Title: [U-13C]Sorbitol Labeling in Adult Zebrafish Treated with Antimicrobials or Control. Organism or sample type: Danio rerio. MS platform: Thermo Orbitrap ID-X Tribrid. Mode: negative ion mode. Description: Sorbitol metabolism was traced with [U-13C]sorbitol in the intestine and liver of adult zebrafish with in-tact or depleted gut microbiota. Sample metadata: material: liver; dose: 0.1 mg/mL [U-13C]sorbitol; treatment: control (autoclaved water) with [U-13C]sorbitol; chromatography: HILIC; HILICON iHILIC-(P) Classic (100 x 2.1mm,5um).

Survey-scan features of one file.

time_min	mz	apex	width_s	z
1.49	252.054	1.3e4	2	-
1.49	260.059	1.3e4	2	-
1.49	466.293	1.3e4	3	-
1.49	116.928	1.3e4	4	-
1.49	292.122	1.3e4	3	-
1.49	515.268	1.2e4	3	-
1.49	506.324	1.0e4	3	-
1.49	255.124	1.0e4	3	-
1.49	243.160	1.0e4	4	-
1.49	473.258	9.6e3	3	-
1.49	243.171	9.5e3	3	-
1.49	233.103	9.4e3	6	-
1.49	214.145	9.2e3	5	-
1.49	151.042	8.6e3	4	-
1.49	273.170	8.4e3	3	-
1.49	79.956	8.3e3	2	-
1.49	530.911	8.1e3	3	3
1.49	233.139	8.1e3	2	-
1.49	290.143	8.0e3	3	-
1.49	228.160	7.7e3	2	-
1.49	82.041	7.6e3	4	-
1.49	345.192	7.3e3	4	-
1.49	277.144	7.3e3	2	-
1.49	213.076	7.3e3	5	-
1.49	289.129	7.1e3	3	-
1.49	257.176	7.1e3	5	-
1.49	332.153	6.9e3	4	-
1.49	531.690	6.9e3	3	-
1.49	87.009	6.4e3	5	-
1.49	251.165	5.8e3	10	-
1.49	313.165	5.7e3	5	-
1.49	347.171	5.5e3	4	-
1.49	167.071	5.5e3	5	-
1.49	352.213	5.5e3	8	-
1.49	125.061	5.4e3	4	-
1.49	303.144	5.4e3	5	-
1.49	253.109	5.3e3	6	-
1.49	110.025	5.3e3	3	-
1.49	404.175	5.0e3	6	-
1.49	181.123	4.7e3	4	-
1.50	183.102	6.7e4	3	-
1.50	208.065	4.1e4	3	-
1.50	532.279	3.9e4	3	-
1.50	599.320	2.5e4	3	-
1.50	159.066	2.4e4	20	-
1.50	476.278	2.1e4	2	-
1.50	264.091	1.9e4	3	-
1.50	205.108	1.9e4	3	-
1.50	203.092	1.9e4	5	-
1.50	613.302	1.9e4	4	1
1.50	619.289	1.4e4	3	-
1.50	568.268	1.4e4	2	-
1.50	73.030	1.2e4	4	-
1.50	285.126	1.1e4	3	-
1.50	341.160	1.1e4	5	-
1.50	509.329	1.1e4	3	-
1.50	141.092	9.4e3	3	-
1.50	99.009	8.9e3	2	-
1.50	132.951	8.5e3	2	-
1.50	181.087	8.2e3	4	-
1.50	295.154	8.2e3	4	-
1.50	508.341	7.9e3	3	-
1.50	306.138	7.3e3	3	-
1.50	291.144	7.1e3	2	-
1.50	231.159	7.0e3	3	-
1.50	152.071	6.9e3	3	-
1.50	384.185	6.9e3	3	-
1.50	275.150	6.4e3	4	-
1.50	193.087	6.2e3	4	-
1.50	271.155	5.9e3	4	-
1.50	259.065	5.8e3	4	-
1.50	219.124	5.6e3	4	-
1.50	277.155	5.4e3	3	-
1.50	153.092	5.1e3	5	-
1.50	540.365	4.8e3	4	-
1.50	331.176	4.2e3	6	-
1.50	195.102	4.1e3	3	-
1.51	143.071	1.1e5	5	-
1.51	189.113	6.0e4	4	1
1.51	169.087	4.5e4	3	-
1.51	155.071	3.5e4	5	1
1.51	199.061	2.6e4	4	-
1.51	356.103	9.9e3	2	-
1.51	189.077	9.8e3	4	-
1.51	310.111	8.2e3	1	-
1.51	273.134	7.9e3	4	-
1.51	99.020	7.7e3	5	-
1.51	127.076	7.7e3	3	-
1.51	141.055	4.1e3	5	-
1.52	175.097	4.8e4	3	-
1.52	101.061	1.9e4	5	-
1.52	178.051	8.2e3	2	-
1.52	237.124	7.1e3	4	-
1.52	111.020	6.6e3	9	-
1.52	239.092	6.2e3	4	-
1.52	169.050	6.0e3	11	-
1.52	512.270	4.9e3	4	-
1.52	229.156	4.8e3	3	-
1.52	186.085	2.9e3	3	-
1.52	180.033	3.5e4	4	-
1.52	169.098	9.2e3	9	-
1.52	151.043	6.7e3	3	-
1.52	297.076	6.3e3	3	-
1.52	153.055	4.6e3	3	-
1.52	196.025	4.2e3	2	-
1.53	96.970	1.5e4	5	-
1.53	201.076	8.8e3	5	-
1.53	125.900	7.3e3	5	-
1.53	218.006	6.2e3	6	-
1.53	155.035	4.7e3	4	-
1.53	156.946	4.3e3	3	-
1.53	243.087	3.0e3	5	-
1.54	119.037	3.7e4	5	-
1.54	201.025	2.5e4	7	-
1.54	171.066	2.3e4	10	1
1.54	141.020	1.4e4	4	-
1.54	190.054	3.5e3	3	-
1.54	84.009	3.4e3	2	-
1.54	105.038	3.1e3	2	-
1.54	126.031	2.9e3	21	-
1.54	236.076	2.8e3	2	-
1.55	234.080	9.3e4	4	-
1.55	131.071	4.3e4	7	-
1.55	174.956	3.3e4	9	-
1.55	180.030	2.6e4	7	-
1.55	161.082	1.0e4	8	-
1.55	134.894	6.3e3	9	-
1.55	132.868	5.9e3	13	-
1.55	187.061	4.6e3	6	-
1.55	183.004	3.6e3	15	-
1.55	147.030	8.3e3	14	-
1.55	125.900	7.1e3	17	-
1.55	174.992	4.9e3	8	-
1.56	115.077	3.9e3	6	-
1.56	227.203	3.2e3	3	-
1.57	101.061	6.0e3	3	-
1.57	182.047	2.9e3	6	-
1.58	123.902	2.5e4	15	-
1.60	83.025	1.5e4	3	-
1.60	201.114	3.4e3	8	-
1.61	103.040	5.3e4	12	-
1.62	156.998	3.4e3	9	-
1.63	128.010	3.3e3	18	-
1.63	114.936	3.1e3	7	-
1.64	147.066	5.4e3	20	-
1.66	193.109	4.5e3	8	-
1.66	124.040	3.3e3	38	-
1.67	185.009	3.3e3	18	-
1.68	127.015	7.6e3	21	-
1.69	157.051	5.7e4	2	-
1.70	162.982	6.1e4	30	-
1.71	116.072	9.6e3	24	-
1.72	101.024	1.3e4	21	-
1.72	102.056	3.7e3	9	-
1.73	83.025	1.8e4	19	-
1.73	88.040	6.8e3	25	-
1.74	141.013	4.4e3	2	-
1.74	95.025	2.9e3	32	-
1.76	175.061	3.4e4	15	-
1.76	137.024	7.2e3	16	-
1.77	82.041	6.0e3	17	-
1.79	120.038	2.7e4	8	-
1.80	146.966	2.5e4	12	-
1.80	114.936	4.8e3	19	-
1.81	114.937	3.4e3	4	-
1.83	128.010	3.2e3	15	-
1.85	120.038	3.0e4	3	1
1.87	327.233	3.7e4	8	1
1.87	127.002	3.1e3	11	-
1.88	864.576	2.1e4	18	-
1.89	554.346	4.1e4	18	1
1.89	279.233	3.4e4	8	1
1.89	303.233	3.2e3	22	-
1.89	578.346	3.1e3	10	-
1.90	356.171	1.6e4	10	1
1.90	258.000	8.0e3	9	-
1.90	582.378	3.4e3	6	-
1.91	146.966	2.3e4	5	-
1.91	143.991	1.1e4	5	-
1.91	127.001	5.9e3	14	-
1.91	612.335	3.1e3	5	1
1.92	78.959	1.2e4	2	-
1.92	838.560	4.6e3	14	-
1.92	127.015	3.3e3	3	-
1.93	444.199	3.2e3	26	-
1.94	172.958	3.0e4	7	-
1.94	156.991	2.8e4	41	-
1.94	865.579	1.4e4	14	-
1.94	816.576	7.9e3	12	1
1.94	108.996	5.8e3	3	-
1.94	143.021	5.0e3	11	-
1.94	99.006	4.6e3	6	-
1.94	85.999	4.1e3	7	-
1.94	888.576	3.3e3	15	1
1.94	96.977	3.2e3	6	-
1.94	115.077	3.1e3	5	-
1.94	329.152	3.0e3	10	-
1.95	78.959	5.2e4	10	-
1.95	76.970	3.7e4	4	-
1.95	141.020	2.5e4	14	-
1.95	121.031	1.3e4	3	-
1.95	130.944	9.4e3	17	-
1.95	113.061	8.7e3	14	-
1.95	112.988	5.8e3	5	-
1.95	95.980	3.4e3	9	-
1.95	355.187	2.9e3	15	-
1.96	818.592	1.1e4	15	1
1.96	202.026	5.6e3	4	-
1.96	135.030	4.8e3	18	-
1.96	478.293	3.9e3	20	-
1.96	232.924	3.5e3	7	-
1.96	626.347	3.3e3	9	-
1.96	89.026	3.1e3	5	-
1.97	96.970	9.8e4	9	-
1.97	234.080	1.9e4	17	-
1.97	201.026	9.0e3	5	-
1.97	232.978	6.8e3	9	-
1.97	227.094	4.3e3	3	-
1.97	174.992	3.3e3	7	-
1.97	213.113	3.1e3	23	-
1.97	839.564	3.0e3	15	-
1.97	217.003	1.1e5	18	1
1.97	143.035	5.4e4	17	-
1.97	270.102	4.7e4	22	1
1.97	180.033	2.8e4	14	-
1.97	613.303	1.7e4	13	1
1.97	121.031	1.5e4	4	-
1.97	169.098	1.2e4	17	-
1.97	136.991	1.2e4	21	-
1.97	174.956	7.4e3	6	-
1.97	173.423	6.1e3	7	-
1.97	248.080	5.5e3	13	2
1.97	99.926	5.3e3	20	-
1.97	240.971	3.9e3	5	-
1.97	840.575	3.2e3	5	-
1.97	123.021	3.2e3	10	-
1.97	806.498	2.9e3	20	-
1.98	223.020	9.9e3	13	-
1.98	102.056	8.7e3	5	-
1.98	166.054	7.0e3	14	-
1.98	186.113	3.3e3	22	-
1.98	114.936	3.2e3	3	-
1.98	78.919	3.1e3	21	-
1.98	352.104	2.9e3	8	-
1.99	156.998	1.7e4	22	-
1.99	531.331	1.2e4	17	1
1.99	128.035	1.1e4	21	-
1.99	532.327	9.5e3	18	-
1.99	535.301	5.9e3	16	-
1.99	105.019	5.6e3	8	-
1.99	890.591	5.3e3	12	-
1.99	94.990	5.3e3	7	-
1.99	130.957	3.3e3	7	-
1.99	101.061	3.2e3	4	-
1.99	362.164	3.0e3	18	-
2.00	157.123	8.8e4	21	-
2.00	156.001	3.0e4	21	-
2.00	76.970	1.5e4	3	-
2.00	114.934	7.7e3	21	-
2.00	605.406	5.4e3	10	-
2.00	105.970	4.7e3	5	-
2.00	135.945	4.7e3	15	-
2.01	532.280	5.9e3	14	-
2.01	235.084	3.0e3	13	-
2.02	531.310	2.1e4	8	-
2.02	123.980	4.0e3	8	-
2.02	128.010	3.0e3	5	-
2.02	120.038	3.8e4	10	-
2.02	161.045	5.1e3	15	-
2.02	151.061	3.0e3	11	-
2.03	180.030	1.8e4	22	-
2.03	201.025	1.2e4	19	-
2.03	295.193	4.5e3	6	-
2.03	118.927	4.1e3	6	-
2.03	482.254	2.9e3	6	-
2.04	155.005	1.7e4	13	-
2.04	156.005	1.1e4	18	-
2.04	199.170	9.9e3	21	-
2.04	241.217	6.5e3	18	-
2.04	112.987	6.3e3	5	-
2.04	208.066	4.5e3	4	-
2.04	866.584	3.9e3	15	-
2.04	227.093	3.2e3	3	-
2.04	84.009	3.2e3	18	-
2.04	772.529	3.0e3	12	-
2.04	174.898	2.9e3	16	-
2.05	121.031	1.4e4	2	-
2.05	147.030	8.9e3	12	-
2.05	531.270	7.5e3	11	-
2.05	516.291	6.4e3	9	-
2.05	169.017	6.1e3	15	-
2.05	172.106	4.8e3	17	-
2.05	236.105	4.5e3	26	-
2.05	883.533	4.1e3	16	-
2.05	818.569	3.3e3	5	-
2.05	215.129	3.2e3	9	-
2.05	110.036	2.9e3	8	-
2.06	112.051	2.5e4	18	-
2.06	217.108	4.0e3	8	-
2.06	98.949	3.1e3	4	-
2.07	227.201	9.4e3	27	-
2.07	187.061	3.8e3	19	-
2.07	94.991	3.0e3	3	-
2.07	141.092	2.9e3	13	-
2.08	746.513	1.3e4	13	-
2.08	80.975	6.5e3	21	-
2.08	201.114	4.9e3	4	-
2.08	154.999	4.1e3	5	-
2.08	123.981	3.6e3	6	-
2.08	116.036	3.5e3	3	-
2.08	327.181	3.0e3	19	-
2.08	172.098	2.9e3	15	-
2.08	247.044	2.9e3	8	-
2.09	531.319	3.1e4	13	1
2.09	545.279	5.7e3	18	1
2.09	246.052	4.0e3	12	-
2.09	111.020	3.1e3	5	-
2.10	789.527	1.1e4	11	-
2.10	516.280	6.1e3	12	-
2.10	816.554	5.2e3	11	-
2.10	389.164	4.7e3	18	-
2.10	309.173	4.2e3	11	-
2.11	776.524	1.1e4	9	1
2.11	157.006	6.5e3	21	-
2.11	76.970	5.4e3	2	-
2.11	203.092	4.5e3	7	-
2.11	138.019	3.9e3	44	-
2.12	790.539	5.8e4	13	1
2.12	786.508	1.5e4	12	1
2.12	211.061	1.0e4	11	-
2.12	766.538	8.2e3	12	1
2.12	191.107	5.3e3	29	-
2.12	113.000	4.1e3	6	-
2.12	165.019	3.5e3	20	-
2.12	115.076	1.3e4	3	-
2.12	747.516	7.5e3	9	1
2.12	199.171	4.1e3	6	-
2.12	599.320	3.6e3	16	-
2.12	135.971	3.1e3	13	-
2.12	208.072	3.0e3	18	-
2.13	171.103	7.7e4	16	-
2.13	256.236	2.1e4	24	-
2.13	788.523	2.1e4	12	-
2.13	115.077	8.7e3	6	-
2.13	418.326	7.8e3	19	-
2.13	100.934	6.9e3	4	-
2.13	167.071	6.3e3	14	-
2.13	146.046	4.2e3	8	-
2.13	199.062	3.6e3	8	-
2.13	160.076	3.2e3	23	-
2.14	87.009	1.2e4	22	-
2.14	147.030	9.7e3	5	-
2.14	352.213	8.9e3	21	1
2.14	98.024	5.6e3	7	-
2.14	227.203	5.3e3	11	-
2.14	213.186	4.4e3	3	-
2.14	183.992	3.6e3	13	-
2.14	261.134	3.2e3	23	-
2.14	397.187	2.9e3	17	-
2.15	742.539	4.6e3	9	1
2.15	221.154	4.4e3	25	-
2.15	142.051	3.0e3	8	-
2.16	141.014	4.5e3	12	-
2.16	171.140	3.6e3	10	-
2.16	244.965	2.9e3	11	-
2.16	74.025	2.8e3	16	-
2.17	116.931	5.0e3	12	-
2.17	72.993	3.4e3	7	-
2.18	116.931	9.7e3	4	-
2.18	396.348	9.5e3	18	-
2.18	738.507	9.3e3	10	-
2.18	151.043	7.0e4	16	-
2.18	179.046	2.9e4	10	-
2.18	736.492	2.1e4	11	1
2.18	83.025	9.5e3	4	-
2.18	169.017	4.1e3	7	-
2.18	744.555	3.2e3	12	-
2.19	283.264	1.0e5	25	-
2.19	269.248	4.1e3	14	-
2.19	185.154	3.6e3	26	-
2.20	116.930	1.1e4	6	-
2.20	716.524	7.5e3	8	1
2.20	105.970	6.4e3	6	-
2.20	715.511	3.2e3	7	-
2.20	150.002	2.9e3	8	-
2.20	245.139	2.9e3	12	-
2.21	172.991	2.9e4	10	1
2.21	417.322	2.7e4	22	-
2.21	116.072	5.0e3	7	-
2.21	872.695	3.0e3	6	-
2.21	285.134	2.9e3	14	-
2.22	284.267	1.4e4	22	-
2.22	85.030	4.2e3	4	-
2.23	389.291	2.6e4	22	-
2.23	379.252	7.7e3	18	-
2.23	714.508	6.0e3	8	-
2.23	199.171	5.2e3	3	-
2.23	180.036	5.2e3	4	-
2.24	112.052	2.2e4	3	-
2.24	116.036	4.9e3	6	-
